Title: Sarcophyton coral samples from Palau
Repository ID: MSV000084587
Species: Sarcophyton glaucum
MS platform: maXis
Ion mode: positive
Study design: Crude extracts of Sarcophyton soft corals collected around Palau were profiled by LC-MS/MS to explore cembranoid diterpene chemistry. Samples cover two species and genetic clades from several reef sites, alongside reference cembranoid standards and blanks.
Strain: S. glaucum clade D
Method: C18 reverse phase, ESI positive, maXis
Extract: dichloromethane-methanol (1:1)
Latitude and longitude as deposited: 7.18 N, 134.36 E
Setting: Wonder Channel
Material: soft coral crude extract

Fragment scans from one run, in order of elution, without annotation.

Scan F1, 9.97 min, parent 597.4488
(307.1940 9)
(339.1823 37)
(341.1983 101)
(342.2015 22)
(343.2112 66)
(344.2193 17)
(345.2288 19)
(471.3749 17)
(539.4374 12)
(553.4541 17)
(579.4362 10)
(581.4624 10)
(595.4327 75)
(597.4483 999)

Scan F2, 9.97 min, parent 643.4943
(264.2515 224)
(280.2498 117)
(385.2257 109)
(500.4817 158)
(502.4928 369)
(503.4994 107)
(518.4885 158)
(520.5044 321)
(581.4513 224)
(582.4549 112)
(583.4694 209)
(640.4647 180)
(641.4737 602)
(643.4917 999)

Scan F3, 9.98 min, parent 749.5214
(184.0510 222)
(185.0546 28)
(313.2607 34)
(361.2596 19)
(377.2228 22)
(383.3614 47)
(493.2716 86)
(497.3053 245)
(498.3090 60)
(581.4460 19)
(746.5807 43)
(747.5154 24)
(747.5791 22)
(749.5204 999)

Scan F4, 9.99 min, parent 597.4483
(339.1810 26)
(341.1992 145)
(342.2043 21)
(343.2144 103)
(344.2152 16)
(345.2271 22)
(471.3755 19)
(487.3719 18)
(535.4067 16)
(553.4604 24)
(581.4523 28)
(594.4530 16)
(595.4360 156)
(597.4482 999)

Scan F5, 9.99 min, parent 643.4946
(262.2379 121)
(264.2534 306)
(280.2487 123)
(500.4798 157)
(502.4974 347)
(518.4913 169)
(520.5040 404)
(535.3252 126)
(581.4542 336)
(582.4579 146)
(583.4672 119)
(640.4617 204)
(641.4758 999)
(643.4904 819)

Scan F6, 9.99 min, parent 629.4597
(325.2028 149)
(326.2069 47)
(327.2195 153)
(341.2015 39)
(343.2154 57)
(371.2106 81)
(373.2224 45)
(567.4372 55)
(569.4517 50)
(608.6273 27)
(626.4767 40)
(626.5350 202)
(627.4664 389)
(629.4585 999)

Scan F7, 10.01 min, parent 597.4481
(147.0909 17)
(282.2596 16)
(325.1983 17)
(339.1818 45)
(340.1852 19)
(341.1968 143)
(342.2023 43)
(343.2145 87)
(345.2266 26)
(553.4524 22)
(581.4518 17)
(594.4598 17)
(595.4310 199)
(597.4492 999)

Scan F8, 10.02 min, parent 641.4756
(264.2528 121)
(383.2105 208)
(385.2274 131)
(387.2435 86)
(500.4768 102)
(502.4929 170)
(518.4943 149)
(520.5028 134)
(579.4364 145)
(581.4531 275)
(582.4557 92)
(583.4694 204)
(639.4615 581)
(641.4771 999)

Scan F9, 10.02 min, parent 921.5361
(583.2131 55)
(593.1959 68)
(612.4992 66)
(625.2213 999)
(626.2245 343)
(627.2202 350)
(628.2207 100)
(642.2305 115)
(643.2326 472)
(644.2319 215)
(645.2314 226)
(646.2350 64)
(903.5212 73)
(921.5385 146)

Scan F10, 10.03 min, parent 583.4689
(133.0738 30)
(161.1087 18)
(173.1071 16)
(282.2634 27)
(325.2014 160)
(326.2075 31)
(327.2171 155)
(328.2250 49)
(329.2336 64)
(580.4403 126)
(580.6400 17)
(581.4523 481)
(581.6381 16)
(583.4682 999)

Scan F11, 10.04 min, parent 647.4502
(264.2534 108)
(280.2484 45)
(423.1923 36)
(502.4957 143)
(503.4966 55)
(520.5075 135)
(521.5106 47)
(535.3226 166)
(536.3234 61)
(537.3333 47)
(584.4697 42)
(644.4954 246)
(645.5030 143)
(647.4484 999)

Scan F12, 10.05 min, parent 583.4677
(159.0932 16)
(282.2683 17)
(285.2054 30)
(325.2014 170)
(326.2054 24)
(327.2171 99)
(328.2223 23)
(329.1957 18)
(329.2344 20)
(580.4407 77)
(580.6398 16)
(581.4540 306)
(581.6410 18)
(583.4677 999)

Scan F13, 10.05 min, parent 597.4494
(300.2762 17)
(339.1811 34)
(341.1989 271)
(342.1982 59)
(343.2138 207)
(344.2184 53)
(487.3741 27)
(537.4244 20)
(553.4606 27)
(555.4710 34)
(579.4407 16)
(594.4396 15)
(595.4328 175)
(597.4478 999)

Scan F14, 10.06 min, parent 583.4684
(107.0543 25)
(121.0716 17)
(133.0737 19)
(147.0894 26)
(267.1957 18)
(285.2064 23)
(325.2016 215)
(326.2077 47)
(327.2179 128)
(328.2223 20)
(580.4393 87)
(580.6347 17)
(581.4513 344)
(583.4681 999)

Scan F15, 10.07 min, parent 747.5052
(184.0506 699)
(251.0742 329)
(252.0768 52)
(269.0864 150)
(325.2019 68)
(575.3553 73)
(581.4490 57)
(635.3774 54)
(687.4814 105)
(688.4921 79)
(744.0504 46)
(744.5421 240)
(745.5493 151)
(747.5049 999)

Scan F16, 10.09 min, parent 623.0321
(289.9290 52)
(331.9416 87)
(351.9504 80)
(393.9637 201)
(413.9695 129)
(415.9650 84)
(455.9823 133)
(475.9883 178)
(477.9847 289)
(540.0032 870)
(541.0083 99)
(558.0133 238)
(606.6217 77)
(623.0320 999)

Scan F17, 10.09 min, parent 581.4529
(95.0530 45)
(107.0535 163)
(145.0730 41)
(159.0910 54)
(173.1102 38)
(197.1120 39)
(211.1277 40)
(267.1983 54)
(325.2021 875)
(326.2061 217)
(327.2169 326)
(578.4445 702)
(579.4396 630)
(581.4532 999)

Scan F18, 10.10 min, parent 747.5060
(184.0510 438)
(205.0654 66)
(233.0621 64)
(251.0747 190)
(269.0872 305)
(270.0916 44)
(575.3564 60)
(581.4559 47)
(684.5225 61)
(687.4819 145)
(688.4894 53)
(744.5421 382)
(745.5446 234)
(747.5046 999)

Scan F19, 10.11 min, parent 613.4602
(282.2658 22)
(325.2025 135)
(326.2071 61)
(327.2179 47)
(355.2134 23)
(357.1974 22)
(358.1961 24)
(359.2173 64)
(553.4166 37)
(554.4222 22)
(569.4511 27)
(610.4626 27)
(611.4582 237)
(613.4599 999)

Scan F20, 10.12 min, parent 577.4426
(107.0537 15)
(119.0551 5)
(237.1293 15)
(253.1274 9)
(295.1749 100)
(296.1765 23)
(325.2007 70)
(326.2048 6)
(535.3943 22)
(575.4234 10)
(575.4526 9)
(577.4431 999)

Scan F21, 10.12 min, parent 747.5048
(184.0508 394)
(205.0638 56)
(223.0762 44)
(233.0623 81)
(251.0743 231)
(269.0864 296)
(575.3568 46)
(581.4583 46)
(684.5231 71)
(687.4822 127)
(688.4843 89)
(744.5428 496)
(745.5446 252)
(747.5049 999)

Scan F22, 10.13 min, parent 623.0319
(289.9299 59)
(331.9441 81)
(393.9617 169)
(413.9699 103)
(415.9653 94)
(455.9815 156)
(457.9776 67)
(475.9891 148)
(477.9842 252)
(540.0036 727)
(541.0072 79)
(558.0153 216)
(606.6203 78)
(623.0322 999)

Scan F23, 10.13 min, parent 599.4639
(341.1980 196)
(342.2019 50)
(343.2141 225)
(344.2174 41)
(345.2276 28)
(553.4569 25)
(596.4687 22)
(597.4487 580)
(599.4642 999)

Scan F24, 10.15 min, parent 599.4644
(341.1978 147)
(342.2016 39)
(343.2137 191)
(344.2165 37)
(345.2295 15)
(347.2124 15)
(487.3750 21)
(553.4567 34)
(583.4720 17)
(596.4329 18)
(597.4486 457)
(599.4633 999)

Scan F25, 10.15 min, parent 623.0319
(307.1903 103)
(331.9425 107)
(351.9499 54)
(393.9623 138)
(413.9712 77)
(415.9674 86)
(455.9819 111)
(457.9757 59)
(475.9899 132)
(477.9843 262)
(540.0037 686)
(541.0054 83)
(558.0143 210)
(623.0315 999)

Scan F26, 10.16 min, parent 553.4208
(252.2154 100)
(266.2653 100)
(284.2798 200)
(285.2838 50)
(296.3196 44)
(297.1711 60)
(518.4905 304)
(519.4911 104)
(536.4996 474)
(537.5054 167)
(538.5139 61)
(550.6287 164)
(551.6288 69)
(553.4218 999)

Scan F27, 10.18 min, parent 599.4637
(341.1981 112)
(342.2023 20)
(343.2143 185)
(344.2172 41)
(345.2313 30)
(473.3973 17)
(487.3704 58)
(488.3767 18)
(539.4445 23)
(583.4642 34)
(584.4717 16)
(596.4481 17)
(597.4485 314)
(599.4635 999)

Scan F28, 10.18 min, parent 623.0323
(289.9284 50)
(331.9437 87)
(351.9504 77)
(393.9620 140)
(413.9710 104)
(415.9649 88)
(455.9802 143)
(457.9784 72)
(475.9896 173)
(477.9836 296)
(540.0019 769)
(541.0090 87)
(558.0150 239)
(623.0314 999)

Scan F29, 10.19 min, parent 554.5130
(81.0330 83)
(95.0524 96)
(97.0674 76)
(235.1906 98)
(252.2154 290)
(266.2706 244)
(284.2813 405)
(296.3173 110)
(518.4877 660)
(519.4980 348)
(536.5013 999)
(537.5057 394)
(551.6341 109)
(552.6068 157)

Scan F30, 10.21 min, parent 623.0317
(307.1918 91)
(331.9417 77)
(393.9634 158)
(413.9688 88)
(415.9643 117)
(455.9822 165)
(475.9905 154)
(477.9851 317)
(540.0036 802)
(541.0051 116)
(558.0173 265)
(558.4834 111)
(565.4567 78)
(623.0322 999)

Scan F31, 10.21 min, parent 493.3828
(137.0334 25)
(223.1139 32)
(269.1204 163)
(270.1218 21)
(325.2014 33)
(381.2527 671)
(382.2554 177)
(491.3054 24)
(493.3826 999)

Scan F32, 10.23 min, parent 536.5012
(94.0316 32)
(250.2365 79)
(256.2471 47)
(262.2374 999)
(263.2406 209)
(280.2487 194)
(281.2516 46)

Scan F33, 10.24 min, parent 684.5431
(225.0567 207)
(226.0611 47)
(264.1085 76)
(367.2184 52)
(369.2319 138)
(558.4847 107)
(565.4597 202)
(566.4649 61)
(623.4669 94)
(624.4655 49)
(625.4803 999)
(626.4837 346)
(627.4913 94)
(682.5959 69)

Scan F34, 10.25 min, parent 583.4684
(325.2028 14)
(327.2190 48)
(328.2203 13)
(580.4418 20)
(581.4536 60)
(583.4681 999)

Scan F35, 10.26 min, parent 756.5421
(184.0491 24)
(274.1282 33)
(302.1231 31)
(320.1373 219)
(321.1402 39)
(472.2682 27)
(584.3897 69)
(585.3959 23)
(644.4119 79)
(645.4203 21)
(696.5187 113)
(697.5196 61)
(753.5463 25)
(756.5411 999)

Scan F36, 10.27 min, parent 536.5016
(250.2344 86)
(256.2459 135)
(262.2383 999)
(263.2412 266)
(264.2522 84)
(280.2507 94)
(282.2651 231)
(283.2684 51)
(299.2945 46)
(300.3121 78)
(336.7911 60)
(518.4849 44)
(533.4528 220)
(534.4505 149)

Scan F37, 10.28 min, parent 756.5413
(184.0516 39)
(274.1310 37)
(302.1252 29)
(320.1371 116)
(321.1444 21)
(584.3914 60)
(644.4115 71)
(645.4159 25)
(696.5253 78)
(697.5215 53)
(752.5463 21)
(753.5444 112)
(754.5516 27)
(756.5417 999)

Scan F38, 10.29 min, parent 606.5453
(107.0538 197)
(121.0705 197)
(146.0782 259)
(297.2737 192)
(353.2007 228)
(355.2115 189)
(541.4582 342)
(542.4638 203)
(549.4167 187)
(603.4092 462)
(603.4520 455)
(603.4938 999)
(604.4140 204)
(604.5032 287)

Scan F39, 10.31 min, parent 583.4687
(323.1820 15)
(324.1886 17)
(325.2031 109)
(326.2063 31)
(327.2187 104)
(328.2211 29)
(329.2304 15)
(525.4295 19)
(580.4414 84)
(580.6334 21)
(581.4517 412)
(583.4689 999)

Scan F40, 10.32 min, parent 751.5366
(294.2995 16)
(313.2644 32)
(320.1377 24)
(361.2659 46)
(392.2828 25)
(495.2887 73)
(496.2924 24)
(497.3053 180)
(498.3063 56)
(581.4518 22)
(644.4145 19)
(748.5634 19)
(749.5519 60)
(751.5361 999)

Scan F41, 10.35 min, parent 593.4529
(107.0537 78)
(165.1048 58)
(271.1900 59)
(273.1651 78)
(310.2963 84)
(325.2013 177)
(326.2056 61)
(339.1850 71)
(341.1960 132)
(537.4227 59)
(590.4316 77)
(590.4749 161)
(591.4390 155)
(593.4532 999)

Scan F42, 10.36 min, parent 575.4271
(93.0341 9)
(321.1669 25)
(323.1851 34)
(324.1921 8)
(351.1707 23)
(352.1688 7)
(463.2992 214)
(464.2994 54)
(465.3108 8)
(572.4791 14)
(573.4501 24)
(575.4274 999)

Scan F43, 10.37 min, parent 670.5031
(147.9875 13)
(161.1076 15)
(334.1163 17)
(428.2323 12)
(446.2448 79)
(558.3745 260)
(559.3762 89)
(560.4976 16)
(609.4838 19)
(610.4945 16)
(667.5203 20)
(668.5252 20)
(668.5853 12)
(670.5042 999)

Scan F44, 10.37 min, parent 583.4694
(323.1859 42)
(324.1898 30)
(325.2020 281)
(326.2078 44)
(327.2183 129)
(329.1968 35)
(331.2137 40)
(459.3772 63)
(580.4404 75)
(580.6300 35)
(581.4525 999)
(583.4688 989)

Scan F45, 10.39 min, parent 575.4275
(201.1468 8)
(239.0319 12)
(321.1736 17)
(323.1862 50)
(351.1671 42)
(463.2975 270)
(464.3009 65)
(465.3097 12)
(572.4767 24)
(573.4447 39)
(575.4273 999)

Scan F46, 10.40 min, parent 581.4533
(145.0732 14)
(282.2649 18)
(323.1868 93)
(324.1879 14)
(325.2024 403)
(326.2061 102)
(327.2180 89)
(328.2207 22)
(329.2350 20)
(578.4263 19)
(579.4403 273)
(581.4530 999)

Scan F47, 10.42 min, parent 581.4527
(107.0546 14)
(133.0727 12)
(323.1857 103)
(324.1901 21)
(325.2020 395)
(326.2048 119)
(327.2164 52)
(329.2336 17)
(579.4392 299)
(581.4522 999)

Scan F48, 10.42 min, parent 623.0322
(393.9620 157)
(415.9642 104)
(455.9816 124)
(475.9877 195)
(477.9853 303)
(540.0037 824)
(541.0020 114)
(558.0136 265)
(563.4427 112)
(565.4582 618)
(566.4598 207)
(567.4721 167)
(606.6160 173)
(623.0311 999)

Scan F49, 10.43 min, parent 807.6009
(184.0524 38)
(201.1435 18)
(210.1662 12)
(311.2596 11)
(369.3446 12)
(383.3626 11)
(587.4588 15)
(610.5568 12)
(804.6384 21)
(805.5272 22)
(805.5743 16)
(805.6169 25)
(805.6784 26)
(807.6002 999)

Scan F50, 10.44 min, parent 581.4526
(121.0700 11)
(135.0876 10)
(161.1097 9)
(323.1870 81)
(324.1927 15)
(325.2017 190)
(326.2054 42)
(327.2170 30)
(329.2340 59)
(579.4374 278)
(581.4523 999)

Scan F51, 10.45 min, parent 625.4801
(307.1898 56)
(367.2152 89)
(369.2284 46)
(477.9840 62)
(540.0040 134)
(558.0138 51)
(563.4438 63)
(565.4584 268)
(566.4609 102)
(567.4709 92)
(622.0288 999)
(623.0309 237)
(623.4626 143)
(625.4804 332)

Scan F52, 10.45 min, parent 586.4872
(325.2037 25)
(327.2171 48)
(329.2343 377)
(330.2383 70)
(418.2427 58)
(471.3697 27)
(474.3086 144)
(475.3106 71)
(530.3710 57)
(531.3779 22)
(555.4672 25)
(583.4655 392)
(584.4696 174)
(586.4871 999)

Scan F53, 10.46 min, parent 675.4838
(147.0896 53)
(149.1080 45)
(161.1072 61)
(331.2502 37)
(381.3441 70)
(417.3023 132)
(418.2726 56)
(451.2266 49)
(563.3571 164)
(564.3585 63)
(610.5198 39)
(672.5143 106)
(673.5422 836)
(675.4808 999)

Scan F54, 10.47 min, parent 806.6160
(184.0502 6)
(803.6268 11)
(804.6270 6)
(806.6157 999)

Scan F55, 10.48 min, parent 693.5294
(411.2654 32)
(412.2698 9)
(693.5296 999)

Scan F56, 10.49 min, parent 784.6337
(259.2251 184)
(276.2546 999)
(277.2572 276)
(294.2665 122)
(328.3091 184)
(424.3716 169)
(425.3756 64)
(586.5544 398)
(587.5571 146)
(588.5693 123)
(604.5658 184)
(605.5660 104)
(766.6213 100)
(767.6286 74)

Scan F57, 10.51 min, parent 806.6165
(184.0494 8)
(210.1642 7)
(315.2529 5)
(581.4572 5)
(738.5685 15)
(739.5782 7)
(803.5841 9)
(803.6234 11)
(804.6122 11)
(804.6750 9)
(806.6152 999)

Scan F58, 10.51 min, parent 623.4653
(369.2311 129)
(393.9611 139)
(413.9698 164)
(415.9625 152)
(455.9819 177)
(475.9888 170)
(477.9837 380)
(540.0024 999)
(558.0157 318)
(563.4391 150)
(565.4546 229)
(606.6184 288)
(607.6204 126)
(623.4654 305)

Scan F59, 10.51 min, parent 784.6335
(259.2237 163)
(276.2532 999)
(277.2572 190)
(294.2644 98)
(328.3083 208)
(375.2420 140)
(424.3770 130)
(425.3759 92)
(586.5536 238)
(587.5607 119)
(604.5647 180)
(605.5681 80)
(766.6218 141)
(784.6317 144)

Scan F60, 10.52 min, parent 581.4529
(325.2021 167)
(326.2055 42)
(327.2129 7)
(579.4355 20)
(581.4528 999)
